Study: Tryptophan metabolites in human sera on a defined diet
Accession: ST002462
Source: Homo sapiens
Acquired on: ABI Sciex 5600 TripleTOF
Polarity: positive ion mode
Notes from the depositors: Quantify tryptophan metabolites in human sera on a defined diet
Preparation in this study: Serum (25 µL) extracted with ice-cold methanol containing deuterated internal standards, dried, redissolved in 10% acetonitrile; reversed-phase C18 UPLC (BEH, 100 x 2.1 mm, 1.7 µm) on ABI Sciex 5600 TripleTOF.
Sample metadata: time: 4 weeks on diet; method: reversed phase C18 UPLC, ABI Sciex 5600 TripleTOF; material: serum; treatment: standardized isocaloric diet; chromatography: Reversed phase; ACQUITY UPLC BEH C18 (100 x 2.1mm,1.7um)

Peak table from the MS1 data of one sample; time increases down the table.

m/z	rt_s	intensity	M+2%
358.273	842	2.1e2	-
401.348	842	1.8e2	-
421.314	842	1.6e2	-
427.346	842	1.3e2	-
279.125	842	8.9e1	-
435.348	844	7.2e2	-
430.304	844	7.0e2	-
407.438	844	6.9e2	-
257.205	844	4.5e2	-
226.241	844	3.6e2	-
253.244	844	3.4e2	-
249.212	844	2.5e2	-
385.349	844	2.0e2	-
181.177	844	1.7e2	-
424.857	844	1.4e2	-
217.204	844	9.1e1	-
353.272	846	8.0e2	-
292.222	846	6.6e2	-
293.240	846	5.2e2	-
247.218	846	4.2e2	-
490.699	846	3.7e2	-
469.418	846	3.4e2	-
236.225	846	3.3e2	-
292.690	846	3.1e2	-
429.308	846	3.0e2	-
313.310	846	2.6e2	-
449.422	846	2.5e2	-
403.327	846	1.4e2	-
484.378	846	1.3e2	-
301.180	846	1.2e2	-
276.666	849	4.2e2	-
259.689	849	1.6e2	-
269.240	853	5.0e2	-
163.091	853	3.1e2	-
173.096	853	1.6e2	-
461.345	856	7.8e2	-
411.820	856	6.4e2	-
304.260	856	5.6e2	-
366.185	856	5.2e2	-
184.092	856	4.8e2	-
421.846	856	4.4e2	-
419.363	856	4.3e2	-
433.421	856	3.8e2	-
383.364	856	3.7e2	-
236.190	856	3.6e2	-
159.154	856	3.4e2	-
261.177	856	3.2e2	-
398.810	856	2.9e2	-
361.210	856	2.8e2	-
233.199	856	2.8e2	-
305.189	856	2.8e2	-
423.821	856	2.7e2	-
447.001	856	2.7e2	-
203.186	856	2.7e2	-
367.343	856	2.6e2	-
195.121	856	2.4e2	-
251.229	856	2.4e2	-
357.273	856	2.4e2	-
491.032	856	2.2e2	-
357.845	856	2.1e2	-
337.208	856	2.1e2	-
481.330	856	1.9e2	-
339.229	856	1.8e2	-
187.169	856	1.8e2	-
273.288	856	1.8e2	-
409.807	856	1.8e2	-
169.138	856	1.4e2	-
422.813	856	1.3e2	-
115.122	856	1.2e2	-
84.003	856	1.1e2	-
436.832	856	1.0e2	-
67.033	858	8.0e2	-
334.290	858	7.5e2	-
55.045	858	4.9e2	-
52.021	858	4.5e2	-
449.416	858	4.3e2	-
356.276	858	4.2e2	-
194.135	858	4.2e2	-
403.826	858	2.6e2	-
193.142	858	2.5e2	-
393.271	860	7.5e2	-
91.061	860	6.5e2	-
475.394	860	4.8e2	-
200.185	860	3.6e2	-
212.187	860	3.2e2	-
184.188	860	3.1e2	-
445.360	860	2.9e2	-
338.270	860	2.8e2	-
343.372	860	2.6e2	-
380.293	860	2.4e2	-
409.418	860	2.3e2	-
195.157	860	1.6e2	-
431.403	860	1.4e2	-
283.296	860	1.1e2	-
210.133	860	1.0e2	-
486.388	863	7.3e2	-
494.902	863	6.5e2	-
182.173	863	4.9e2	-
485.373	863	2.7e2	-
483.911	863	2.4e2	-
165.143	863	2.3e2	-
462.352	865	7.6e2	-
417.388	865	3.7e2	-
283.432	865	3.4e2	-
155.121	867	5.9e2	-
353.220	867	5.8e2	-
371.233	867	5.1e2	-
273.253	867	3.2e2	-
453.377	867	2.9e2	-
464.873	867	2.3e2	-
170.170	867	2.0e2	-
273.200	867	1.4e2	-
493.420	869	6.5e2	-
415.202	869	5.5e2	-
447.400	869	5.1e2	-
473.384	869	4.3e2	-
472.886	869	3.8e2	-
469.378	869	3.2e2	-
293.242	869	2.5e2	-
495.370	869	2.0e2	-
455.337	869	2.0e2	-
488.378	869	2.0e2	-
329.286	869	1.8e2	-
461.894	869	1.7e2	-
462.395	869	1.6e2	-
291.301	872	7.3e2	-
279.190	872	5.4e2	-
446.351	872	2.6e2	-
450.871	872	2.5e2	-
104.115	872	2.5e2	-
431.364	872	2.2e2	-
188.147	872	1.6e2	-
287.267	872	1.6e2	-
481.028	872	1.4e2	-
171.118	872	1.2e2	-
179.198	872	1.2e2	-
165.180	872	1.0e2	-
479.041	872	9.4e1	-
342.820	872	7.9e1	-
453.349	874	6.8e2	-
491.357	874	4.0e2	-
432.334	874	3.4e2	-
407.292	874	2.6e2	-
427.295	874	2.3e2	-
382.268	874	1.6e2	-
240.263	874	1.6e2	-
367.290	874	1.6e2	-
317.285	874	1.6e2	-
400.320	874	1.6e2	-
412.822	874	1.3e2	-
365.179	874	9.8e1	-
188.073	874	8.5e1	-
297.276	876	7.4e2	-
357.320	876	6.7e2	-
441.352	876	4.6e2	-
255.260	876	4.0e2	-
442.357	876	3.9e2	-
252.260	876	3.8e2	-
356.230	876	3.1e2	-
371.143	876	2.6e2	-
261.175	876	2.5e2	-
307.258	876	2.1e2	-
305.283	876	2.0e2	-
308.253	876	1.9e2	-
301.247	876	1.9e2	-
280.268	876	1.7e2	-
295.229	876	1.7e2	-
368.229	876	1.5e2	-
383.412	876	1.4e2	-
437.330	876	1.4e2	-
471.437	879	7.3e2	-
255.244	879	7.2e2	-
354.236	879	6.5e2	-
239.263	879	6.0e2	-
489.421	879	5.5e2	-
307.299	879	5.3e2	-
236.226	879	4.5e2	-
369.240	879	4.2e2	-
364.326	879	3.4e2	-
461.385	879	3.2e2	-
445.421	879	2.2e2	-
313.202	879	1.9e2	-
361.315	879	1.9e2	-
443.356	879	1.8e2	-
371.209	879	1.7e2	-
429.357	879	1.6e2	-
379.327	879	1.4e2	-
440.379	879	1.1e2	-
421.345	879	1.0e2	-
341.310	879	7.8e1	-
250.206	881	6.9e2	-
95.093	881	5.8e2	-
223.193	881	5.1e2	-
268.257	881	4.2e2	-
331.302	881	1.1e2	-
372.366	881	1.0e2	-
404.322	881	7.7e1	-
431.332	883	7.9e2	-
467.354	883	7.0e2	-
420.341	883	2.5e2	-
420.289	883	2.2e2	-
275.194	883	1.5e2	-
326.334	883	1.2e2	-
170.171	886	5.6e2	-
359.337	886	5.5e2	-
147.131	886	5.4e2	-
408.331	886	4.0e2	-
255.226	886	2.4e2	-
431.834	886	1.5e2	-
385.351	888	3.1e2	-
483.363	888	1.1e2	-
211.191	890	6.9e2	-
222.206	890	4.8e2	-
493.397	890	4.1e2	-
409.320	890	3.7e2	-
225.209	890	3.1e2	-
175.166	890	2.7e2	-
163.164	890	2.6e2	-
335.297	890	2.6e2	-
497.405	890	2.4e2	-
362.313	890	2.1e2	-
399.315	890	1.5e2	-
487.421	890	1.4e2	-
299.255	890	9.2e1	-
53.847	890	7.4e1	-
251.228	892	8.0e2	-
169.139	892	7.5e2	-
252.227	892	1.5e2	-
355.292	892	1.5e2	-
241.279	892	1.3e2	-
284.291	895	7.8e2	-
133.113	895	5.6e2	-
137.145	895	3.9e2	-
97.072	895	3.8e2	-
121.112	895	3.7e2	-
105.078	895	2.8e2	-
395.285	895	2.0e2	-
395.148	897	6.8e2	-
371.337	897	6.6e2	-
240.258	897	4.1e2	-
463.397	897	3.7e2	-
443.387	897	2.6e2	-
327.288	897	2.0e2	-
421.300	897	1.5e2	-
433.345	897	1.4e2	-
499.426	897	9.0e1	-
282.311	897	8.8e1	-
147.130	899	7.7e2	-
375.293	899	7.6e2	-
296.291	899	6.2e2	-
114.101	899	6.0e2	-
85.071	899	4.2e2	-
97.109	899	4.1e2	-
351.175	899	3.8e2	-
276.263	899	1.8e2	-
123.091	899	1.6e2	-
485.453	902	6.8e2	-
485.378	902	4.3e2	-
459.307	902	3.6e2	-
496.394	902	3.1e2	-
323.297	902	2.5e2	-
363.209	902	1.8e2	-
473.404	902	1.5e2	-
392.367	902	1.2e2	-
469.406	902	9.6e1	-
393.252	902	9.3e1	-
487.381	902	8.7e1	-
357.846	902	8.4e1	-
280.295	904	6.2e2	-
452.366	904	3.4e2	-
479.893	904	3.2e2	-
361.208	904	2.6e2	-
383.363	904	2.2e2	-
150.142	904	2.1e2	-
405.381	904	2.0e2	-
420.300	904	1.7e2	-
419.802	904	1.7e2	-
471.882	904	1.7e2	-
300.178	904	1.4e2	-
485.697	904	1.4e2	-
136.074	904	1.2e2	-
350.313	904	1.1e2	-
418.306	904	1.0e2	-
143.973	904	9.1e1	-
419.329	904	8.5e1	-
90.514	904	8.4e1	-
188.074	904	7.9e1	-
178.139	906	4.9e2	-
341.345	906	4.3e2	-
460.359	906	3.7e2	-
156.153	906	3.3e2	-
139.124	906	3.1e2	-
487.394	906	2.8e2	-
385.356	906	1.7e2	-
481.294	906	1.5e2	-
339.304	906	1.3e2	-
261.251	906	1.3e2	-
395.377	906	1.2e2	-
391.835	906	9.1e1	-
496.433	909	4.6e2	-
108.090	909	3.9e2	-
124.975	909	2.3e2	-
449.365	909	1.9e2	-
457.879	909	1.8e2	-
99.977	909	8.5e1	-
283.258	911	3.1e2	-
491.360	911	2.5e2	-
463.363	911	1.0e2	-
119.096	913	7.4e2	-
91.061	913	6.4e2	-
93.077	913	5.6e2	-
111.090	913	5.3e2	-
83.092	913	3.3e2	-
143.121	913	2.9e2	-
364.856	913	9.2e1	-
368.264	915	7.8e2	-
150.103	915	5.4e2	-
383.326	915	5.3e2	-
294.277	915	5.1e2	-
237.247	915	4.7e2	-
485.453	915	4.3e2	-
219.235	915	1.8e2	-
181.105	915	1.6e2	-
209.212	918	6.2e2	-
299.292	918	1.8e2	-
436.392	918	1.7e2	-
433.428	918	1.7e2	-
445.422	918	1.7e2	-
385.383	918	1.1e2	-
403.139	918	1.0e2	-
411.314	920	8.0e2	-
227.225	920	5.4e2	-
309.366	920	4.4e2	-
332.331	920	4.3e2	-
229.167	920	3.3e2	-
191.198	920	3.0e2	-
438.345	920	2.6e2	-
402.820	920	2.5e2	-
275.305	920	2.2e2	-
219.199	920	1.6e2	-
126.972	920	1.4e2	-
118.097	920	1.3e2	-
174.650	920	1.3e2	-
226.204	920	1.1e2	-
391.405	920	1.0e2	-
220.204	920	9.3e1	-
179.161	920	8.4e1	-
315.210	922	7.1e2	-
269.276	922	1.4e2	-
461.380	922	1.3e2	-
457.398	922	1.2e2	-
397.381	922	1.1e2	-
141.104	925	6.8e2	-
315.293	925	6.5e2	-
180.118	925	4.8e2	-
128.119	925	4.6e2	-
223.193	925	2.4e2	-
403.327	925	1.6e2	-
111.126	925	1.6e2	-
229.240	925	1.0e2	-
242.275	927	4.6e2	-
485.384	929	8.8e1	-
205.181	929	7.5e1	-
178.177	929	6.0e1	-
277.246	932	6.3e2	-
449.416	932	2.1e2	-
433.384	932	1.7e2	-
469.385	932	8.1e1	-
459.340	932	4.7e1	-
399.321	934	7.2e2	-
385.339	934	6.5e2	-
435.325	934	3.8e2	-
341.307	934	2.8e2	-
283.205	934	1.5e2	-
54.036	934	1.2e2	-
352.239	934	9.9e1	-
171.115	934	7.3e1	-
57.056	934	6.0e1	-
495.451	936	4.0e2	-
468.446	936	2.5e2	-
424.414	936	1.9e2	-
343.237	936	1.9e2	-
354.227	936	1.7e2	-
347.299	936	1.4e2	-
383.413	936	1.2e2	-
228.223	938	5.3e2	-
327.264	938	4.6e2	-
321.247	938	2.7e2	-
496.401	938	1.6e2	-
395.260	938	1.3e2	-
164.166	938	1.1e2	-
300.181	938	1.1e2	-
211.191	938	8.1e1	-
157.138	941	7.9e2	-
339.223	941	6.3e2	44
195.195	941	6.2e2	-
181.177	941	6.0e2	-
241.242	941	5.8e2	-
143.120	941	5.8e2	-
167.160	941	5.6e2	-
